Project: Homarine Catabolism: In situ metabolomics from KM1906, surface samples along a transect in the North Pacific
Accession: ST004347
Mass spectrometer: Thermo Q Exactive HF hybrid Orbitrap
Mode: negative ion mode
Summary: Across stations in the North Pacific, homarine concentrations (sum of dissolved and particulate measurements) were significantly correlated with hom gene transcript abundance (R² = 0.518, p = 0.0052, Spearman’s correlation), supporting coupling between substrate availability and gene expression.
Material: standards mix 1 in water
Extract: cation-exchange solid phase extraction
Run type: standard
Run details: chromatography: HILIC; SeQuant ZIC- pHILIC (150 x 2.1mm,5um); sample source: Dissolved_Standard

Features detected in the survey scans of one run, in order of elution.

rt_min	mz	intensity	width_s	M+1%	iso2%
9.75	91.021	2.7e5	90	-	-
9.75	114.933	8.3e4	34	-	-
9.75	88.003	7.0e4	9	-	-
9.77	329.025	3.0e5	15	-	-
9.77	212.017	1.5e5	110	-	-
9.77	234.921	7.6e4	24	-	-
9.77	211.272	5.8e4	8	-	-
9.77	169.061	5.6e4	8	-	-
9.78	101.023	1.9e5	23	-	-
9.78	174.962	8.0e4	29	-	-
9.78	229.065	7.6e4	10	-	-
9.78	263.054	6.6e4	9	-	-
9.78	63.961	6.2e4	14	-	-
9.80	222.098	1.5e5	16	-	-
9.80	118.040	1.5e5	16	-	-
9.80	273.056	1.3e5	11	-	-
9.80	129.091	1.1e5	29	-	-
9.80	159.066	1.0e5	11	-	-
9.80	284.983	8.1e4	27	-	-
9.80	146.097	7.6e4	58	-	-
9.80	215.083	7.3e4	21	-	-
9.80	134.035	6.7e4	5	-	-
9.81	259.040	1.4e5	14	-	-
9.81	120.056	1.3e5	5	-	-
9.81	61.036	9.5e4	50	-	-
9.81	130.086	4.1e4	6	-	-
9.83	99.925	5.5e4	8	-	-
9.84	158.039	6.5e4	7	-	-
9.86	161.045	6.0e4	9	-	-
9.86	211.787	5.9e4	5	-	-
9.87	112.998	7.9e4	20	-	-
9.87	61.037	7.3e4	19	-	-
9.87	293.176	7.0e4	5	-	-
9.87	128.034	6.3e4	5	-	-
9.89	114.030	1.3e5	15	-	-
9.89	227.033	9.4e4	9	-	-
9.89	283.630	7.8e4	17	-	-
9.90	322.083	2.4e5	10	-	-
9.90	166.034	1.3e5	14	-	-
9.90	212.133	1.1e5	7	-	-
9.90	82.040	1.1e5	18	-	-
9.90	86.024	7.5e4	13	-	-
9.90	111.019	6.0e4	16	-	-
9.92	109.040	2.8e5	6	-	-
9.92	144.102	2.1e5	17	-	-
9.92	74.993	5.5e4	5	-	-
9.92	124.036	3.9e4	9	-	-
9.93	82.029	1.1e5	6	-	-
9.93	206.103	1.1e5	17	-	-
9.93	92.024	1.0e5	10	-	-
9.93	105.045	9.9e4	15	-	-
9.93	163.062	8.0e4	7	-	-
9.93	239.140	6.3e4	6	-	-
9.93	100.039	5.9e4	9	-	-
9.95	186.020	1.6e5	19	-	-
9.95	179.018	1.4e5	20	-	-
9.95	351.067	8.8e4	12	-	-
9.95	138.019	8.3e4	14	-	-
9.96	97.003	2.3e5	23	-	-
9.96	68.013	1.1e5	9	-	-
9.96	337.063	8.6e4	11	-	-
9.96	366.047	6.3e4	9	-	-
9.96	99.019	5.5e4	8	-	-
9.98	83.024	2.6e5	10	-	-
9.98	212.240	1.3e5	23	-	-
9.98	344.065	1.2e5	15	-	-
9.98	226.013	6.7e4	8	-	-
9.99	96.008	4.8e4	12	-	-
10.01	204.031	8.8e4	19	-	-
10.02	134.035	9.6e4	11	-	-
10.02	248.021	9.2e4	14	-	-
10.02	293.074	8.9e4	10	-	-
10.02	239.004	8.4e4	15	-	-
10.04	61.001	2.6e5	7	-	-
10.04	212.133	1.2e5	17	-	-
10.04	309.996	8.1e4	12	-	-
10.04	63.961	6.0e4	6	-	-
10.05	227.058	9.0e4	38	-	-
10.05	87.008	5.7e4	17	-	-
10.05	129.055	5.6e4	11	-	-
10.07	293.050	9.9e4	13	-	-
10.08	157.011	1.9e5	16	-	-
10.08	386.973	1.8e5	13	-	-
10.08	219.011	7.8e4	18	-	-
10.08	519.153	6.4e4	5	-	-
10.10	220.007	1.2e5	18	-	-
10.10	334.992	1.1e5	17	-	-
10.11	84.008	2.3e5	46	-	-
10.11	61.970	6.7e4	4	-	-
10.11	133.051	6.4e4	6	-	-
10.11	148.051	5.4e4	7	-	-
10.11	135.111	3.8e4	6	-	-
10.13	465.064	7.5e4	18	-	-
10.15	145.051	1.4e5	7	-	-
10.15	258.921	8.4e4	25	-	-
10.16	115.003	8.9e4	36	-	-
10.18	61.036	9.6e4	11	-	-
10.19	134.046	1.3e5	19	-	-
10.19	557.080	1.0e5	19	-	-
10.22	511.061	9.0e4	12	-	-
10.22	196.936	6.6e4	8	-	-
10.24	427.079	2.2e5	19	-	-
10.24	467.072	1.1e5	14	-	-
10.27	533.043	8.2e4	9	-	-
10.27	221.155	4.9e4	10	-	-
10.29	233.924	1.3e5	40	-	-
10.30	293.176	6.2e4	6	-	-
10.30	72.992	6.0e4	12	-	-
10.32	204.913	6.2e4	34	-	-
10.33	156.943	2.3e5	46	-	-
10.33	212.132	1.3e5	19	-	-
10.35	262.908	8.0e4	26	-	-
10.35	208.934	6.0e4	6	-	-
10.35	151.039	5.0e4	9	-	-
10.36	166.957	1.4e5	47	-	-
10.36	322.887	9.0e4	34	-	-
10.38	156.954	1.5e5	46	-	-
10.38	212.240	1.1e5	19	-	-
10.38	206.163	5.3e4	8	-	-
10.38	168.050	5.3e4	10	-	-
10.39	148.051	2.1e5	8	-	-
10.39	121.051	1.6e5	10	-	-
10.39	134.035	1.6e5	9	-	-
10.39	120.056	1.4e5	9	-	-
10.39	82.029	1.3e5	6	-	-
10.39	294.904	1.2e5	41	-	-
10.39	216.922	1.0e5	45	-	-
10.39	160.061	1.0e5	18	-	-
10.39	180.958	7.1e4	15	-	-
10.39	112.998	5.3e4	13	-	-
10.41	98.024	2.8e5	20	-	-
10.41	65.013	2.6e5	8	-	-
10.41	91.029	2.6e5	8	-	-
10.41	92.024	2.6e5	4	-	-
10.41	100.039	2.3e5	16	-	-
10.41	68.013	1.8e5	10	-	-
10.41	163.062	1.7e5	6	-	-
10.41	136.051	1.7e5	8	-	-
10.41	105.045	1.4e5	14	-	-
10.41	159.066	9.8e4	17	-	-
10.41	111.019	9.3e4	10	-	-
10.42	122.967	2.1e5	28	-	-
10.42	71.013	6.7e4	9	-	-
10.42	256.915	6.5e4	26	-	-
10.46	135.970	6.2e4	10	-	-
10.46	298.914	4.5e4	8	-	-
10.46	123.974	4.4e4	11	-	-
10.46	198.023	3.9e4	8	-	-
10.47	228.932	2.8e5	42	-	-
10.47	82.040	1.6e5	4	-	-
10.47	336.899	9.5e4	40	-	-
10.47	81.045	8.8e4	16	-	-
10.47	206.046	6.8e4	23	-	-
10.47	150.937	6.6e4	25	-	-
10.49	234.932	2.6e5	40	-	-
10.49	297.131	7.8e4	11	-	-
10.49	369.994	7.4e4	6	-	-
10.49	112.985	6.4e4	22	-	-
10.50	134.972	2.2e5	48	-	-
10.50	300.905	1.4e5	23	-	-
10.52	180.025	1.1e5	7	-	-
10.52	174.962	8.9e4	48	-	-
10.52	313.999	7.2e4	9	-	-
10.52	180.958	7.0e4	9	-	-
10.52	122.071	6.5e4	9	-	-
10.54	176.929	9.2e4	34	-	-
10.55	124.044	4.3e4	11	-	-
10.57	140.032	8.3e4	22	-	-
10.58	259.092	2.2e5	12	-	-
10.58	74.024	1.4e5	24	-	-
10.58	203.028	6.8e4	12	-	-
10.58	114.933	5.6e4	25	-	-
10.58	146.097	4.9e4	13	-	-
10.60	245.998	1.5e5	20	-	-
10.60	68.013	1.2e5	8	-	-
10.60	171.067	9.9e4	8	-	-
10.60	118.040	9.9e4	9	-	-
10.60	86.024	8.5e4	38	-	-
10.60	215.068	6.2e4	6	-	-
10.60	311.902	5.5e4	10	-	-
10.61	61.017	2.8e5	10	-	-
10.61	184.967	8.5e4	26	-	-
10.61	61.036	7.0e4	8	-	-
10.63	258.922	1.1e5	20	-	-
10.63	214.001	6.3e4	12	-	-
10.63	74.993	6.0e4	14	-	-
10.64	292.892	1.6e5	47	-	-
10.64	313.931	1.3e5	29	-	-
10.64	158.043	1.2e5	17	-	-
10.64	202.033	1.0e5	9	-	-
10.64	285.990	8.2e4	14	-	-
10.66	61.002	1.8e5	4	-	-
10.69	235.954	2.3e5	100	-	-
10.69	272.884	9.9e4	50	-	-
10.69	369.994	8.1e4	7	-	-
10.71	122.967	1.9e5	22	-	-
10.72	312.899	5.5e4	18	-	-
10.72	334.897	5.4e4	5	-	-
10.72	406.903	5.3e4	9	-	-
10.74	130.050	1.5e5	4	-	-
